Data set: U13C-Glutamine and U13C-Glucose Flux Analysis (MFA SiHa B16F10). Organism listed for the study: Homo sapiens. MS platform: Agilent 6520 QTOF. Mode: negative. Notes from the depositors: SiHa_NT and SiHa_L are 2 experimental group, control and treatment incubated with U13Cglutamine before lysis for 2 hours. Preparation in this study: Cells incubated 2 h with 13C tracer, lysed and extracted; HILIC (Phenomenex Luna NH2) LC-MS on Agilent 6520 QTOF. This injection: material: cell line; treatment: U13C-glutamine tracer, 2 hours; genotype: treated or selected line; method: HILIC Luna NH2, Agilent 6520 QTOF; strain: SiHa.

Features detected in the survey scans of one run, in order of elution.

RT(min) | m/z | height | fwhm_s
13.97 | 684.081 | 1.2e3 | 24
13.97 | 361.190 | 1.1e3 | 41
13.99 | 198.959 | 1.0e3 | 5
14.00 | 247.045 | 2.6e3 | 59
14.00 | 188.940 | 1.5e3 | 29
14.00 | 249.030 | 1.3e3 | 9
14.00 | 314.029 | 1.0e3 | 9
14.02 | 447.275 | 1.1e3 | 23
14.02 | 254.906 | 1.1e3 | 36
14.04 | 294.894 | 9.9e2 | 11
14.07 | 253.022 | 1.5e3 | 21
14.09 | 325.024 | 1.8e3 | 46
14.09 | 338.895 | 1.3e3 | 26
14.09 | 285.047 | 1.2e3 | 26
14.10 | 134.974 | 1.8e3 | 77
14.10 | 405.156 | 1.6e3 | 68
14.10 | 177.034 | 1.4e3 | 9
14.12 | 174.059 | 1.8e3 | 62
14.14 | 193.056 | 1.4e3 | 52
14.14 | 448.266 | 9.7e2 | 37
14.15 | 247.047 | 2.4e3 | 8
14.15 | 289.059 | 1.2e3 | 31
14.17 | 137.939 | 1.2e3 | 10
14.17 | 133.047 | 1.1e3 | 8
14.17 | 304.167 | 1.0e3 | 51
14.19 | 391.285 | 1.2e3 | 21
14.20 | 271.099 | 1.7e3 | 39
14.20 | 254.960 | 1.7e3 | 43
14.20 | 235.111 | 1.2e3 | 18
14.22 | 257.925 | 1.3e3 | 16
14.22 | 137.936 | 1.2e3 | 71
14.22 | 312.904 | 1.1e3 | 23
14.22 | 196.994 | 1.0e3 | 14
14.24 | 177.039 | 1.3e3 | 10
14.27 | 364.889 | 2.4e3 | 58
14.27 | 122.968 | 2.1e3 | 30
14.27 | 287.912 | 1.6e3 | 62
14.27 | 404.232 | 1.1e3 | 62
14.29 | 260.024 | 1.4e3 | 19
14.30 | 253.019 | 1.6e3 | 20
14.30 | 289.064 | 1.0e3 | 22
14.30 | 209.935 | 9.8e2 | 62
14.34 | 176.930 | 1.8e3 | 39
14.34 | 366.887 | 1.4e3 | 26
14.34 | 461.287 | 1.3e3 | 49
14.34 | 440.874 | 1.0e3 | 45
14.34 | 198.955 | 9.6e2 | 28
14.35 | 255.233 | 1.8e3 | 59
14.35 | 214.914 | 1.8e3 | 29
14.35 | 489.290 | 9.9e2 | 23
14.37 | 227.202 | 1.2e3 | 88
14.39 | 398.860 | 1.0e3 | 7
14.40 | 274.881 | 1.4e3 | 27
14.40 | 449.288 | 1.3e3 | 44
14.40 | 285.051 | 1.3e3 | 10
14.42 | 337.900 | 1.6e3 | 21
14.42 | 361.187 | 9.9e2 | 5
14.44 | 214.917 | 1.5e3 | 8
14.44 | 397.866 | 1.2e3 | 18
14.45 | 243.081 | 1.1e3 | 6
14.45 | 357.009 | 1.1e3 | 5
14.47 | 265.148 | 1.7e3 | 61
14.47 | 253.024 | 1.5e3 | 34
14.50 | 274.890 | 1.6e3 | 15
14.52 | 432.263 | 1.7e3 | 83
14.54 | 152.014 | 1.6e3 | 12
14.54 | 192.069 | 1.4e3 | 58
14.54 | 483.095 | 1.1e3 | 16
14.55 | 256.896 | 1.4e3 | 22
14.55 | 196.917 | 1.3e3 | 13
14.55 | 257.923 | 1.2e3 | 14
14.55 | 211.079 | 1.0e3 | 18
14.59 | 358.110 | 1.8e3 | 23
14.59 | 257.115 | 1.4e3 | 12
14.59 | 152.931 | 1.1e3 | 50
14.59 | 280.140 | 1.0e3 | 13
14.60 | 521.080 | 2.4e3 | 18
14.60 | 123.994 | 2.0e3 | 18
14.60 | 461.113 | 1.9e3 | 15
14.60 | 357.015 | 1.3e3 | 9
14.62 | 167.035 | 2.8e3 | 22
14.62 | 152.012 | 1.8e3 | 13
14.64 | 95.963 | 2.8e3 | 20
14.64 | 280.041 | 1.6e3 | 15
14.64 | 280.142 | 1.0e3 | 9
14.65 | 276.126 | 2.0e3 | 20
14.67 | 283.267 | 1.1e3 | 10
14.67 | 169.047 | 1.0e3 | 17
14.69 | 289.058 | 1.1e3 | 8
14.70 | 208.070 | 1.5e3 | 88
14.70 | 357.003 | 1.0e3 | 16
14.72 | 277.126 | 9.7e2 | 31
14.74 | 272.877 | 1.3e3 | 13
14.75 | 249.029 | 1.5e3 | 13
14.75 | 176.930 | 1.5e3 | 9
14.75 | 459.307 | 1.1e3 | 8
14.77 | 294.890 | 1.8e3 | 58
14.77 | 304.111 | 1.5e3 | 16
14.77 | 265.001 | 1.1e3 | 9
14.79 | 397.983 | 1.0e3 | 15
14.79 | 211.075 | 1.0e3 | 8
14.80 | 312.900 | 1.1e3 | 19
14.82 | 412.822 | 1.4e3 | 15
14.84 | 271.100 | 1.6e3 | 46
14.85 | 314.026 | 2.4e3 | 43
14.85 | 461.289 | 1.5e3 | 60
14.85 | 318.148 | 1.1e3 | 71
14.87 | 214.916 | 2.2e3 | 24
14.87 | 412.825 | 1.6e3 | 56
14.87 | 193.055 | 1.4e3 | 29
14.87 | 270.883 | 1.4e3 | 21
14.87 | 285.051 | 1.3e3 | 37
14.87 | 171.008 | 1.2e3 | 10
14.87 | 405.153 | 1.1e3 | 6
14.89 | 294.890 | 2.1e3 | 37
14.89 | 433.292 | 1.9e3 | 109
14.89 | 150.938 | 1.5e3 | 11
14.89 | 254.902 | 9.9e2 | 11
14.89 | 283.266 | 9.9e2 | 6
14.89 | 270.933 | 9.9e2 | 11
14.89 | 581.366 | 9.7e2 | 81
14.90 | 325.025 | 1.2e3 | 10
14.92 | 258.039 | 2.3e3 | 13
14.92 | 361.190 | 1.1e3 | 32
14.94 | 312.898 | 1.3e3 | 7
14.94 | 273.014 | 9.8e2 | 21
14.95 | 196.909 | 1.3e3 | 7
14.97 | 338.897 | 2.2e3 | 36
14.97 | 235.180 | 1.2e3 | 13
14.99 | 176.931 | 1.2e3 | 10
15.00 | 514.947 | 1.8e3 | 60
15.00 | 489.290 | 9.6e2 | 30
15.02 | 167.997 | 2.7e3 | 16
15.02 | 259.922 | 1.2e3 | 44
15.02 | 404.233 | 1.0e3 | 22
15.07 | 312.902 | 1.4e3 | 39
15.07 | 346.033 | 1.2e3 | 5
15.07 | 143.104 | 1.0e3 | 17
15.10 | 182.061 | 1.3e3 | 5
15.12 | 253.021 | 1.5e3 | 32
15.12 | 261.120 | 1.2e3 | 11
15.12 | 438.967 | 9.7e2 | 45
15.15 | 198.955 | 1.1e3 | 42
15.17 | 314.031 | 2.1e3 | 16
15.17 | 277.113 | 1.7e3 | 17
15.17 | 155.082 | 1.7e3 | 13
15.19 | 410.051 | 1.9e3 | 23
15.19 | 197.055 | 1.8e3 | 22
15.19 | 405.159 | 1.4e3 | 30
15.19 | 289.063 | 1.4e3 | 29
15.19 | 145.062 | 1.3e3 | 18
15.19 | 153.066 | 1.2e3 | 23
15.19 | 198.088 | 1.2e3 | 29
15.20 | 260.089 | 2.8e3 | 24
15.20 | 651.114 | 2.1e3 | 18
15.20 | 274.089 | 2.0e3 | 27
15.20 | 277.109 | 2.0e3 | 17
15.20 | 197.057 | 1.5e3 | 12
15.20 | 474.030 | 1.5e3 | 25
15.22 | 366.020 | 2.5e3 | 27
15.22 | 160.007 | 2.5e3 | 24
15.22 | 184.109 | 1.3e3 | 22
15.22 | 333.076 | 1.3e3 | 19
15.22 | 214.917 | 1.2e3 | 13
15.22 | 176.930 | 1.2e3 | 8
15.22 | 262.088 | 1.0e3 | 13
15.22 | 185.057 | 1.0e3 | 21
15.22 | 278.050 | 9.7e2 | 6
15.24 | 444.020 | 2.3e3 | 20
15.24 | 1001.919 | 1.8e3 | 190
15.24 | 566.003 | 1.6e3 | 20
15.24 | 179.046 | 1.4e3 | 21
15.25 | 210.088 | 2.2e3 | 20
15.25 | 350.040 | 2.1e3 | 29
15.25 | 330.058 | 2.0e3 | 20
15.25 | 487.030 | 1.4e3 | 19
15.25 | 272.881 | 1.0e3 | 43
15.27 | 570.088 | 1.7e3 | 22
15.27 | 380.904 | 1.3e3 | 36
15.27 | 270.933 | 9.8e2 | 18
15.27 | 431.231 | 9.7e2 | 16
15.29 | 199.969 | 1.8e3 | 18
15.30 | 255.234 | 1.8e3 | 75
15.30 | 283.264 | 1.3e3 | 52
15.32 | 289.071 | 1.5e3 | 26
15.34 | 193.056 | 2.1e3 | 24
15.35 | 233.046 | 1.3e3 | 21
15.35 | 155.077 | 1.3e3 | 6
15.35 | 318.888 | 1.2e3 | 39
15.37 | 150.936 | 1.6e3 | 111
15.39 | 267.092 | 2.7e3 | 19
15.39 | 217.102 | 1.1e3 | 39
15.40 | 271.098 | 2.0e3 | 24
15.40 | 143.106 | 1.3e3 | 14
15.40 | 459.303 | 1.2e3 | 53
15.42 | 265.148 | 1.9e3 | 70
15.42 | 682.969 | 1.5e3 | 16
15.42 | 529.046 | 1.3e3 | 28
15.42 | 304.061 | 1.2e3 | 31
15.44 | 375.031 | 1.7e3 | 18
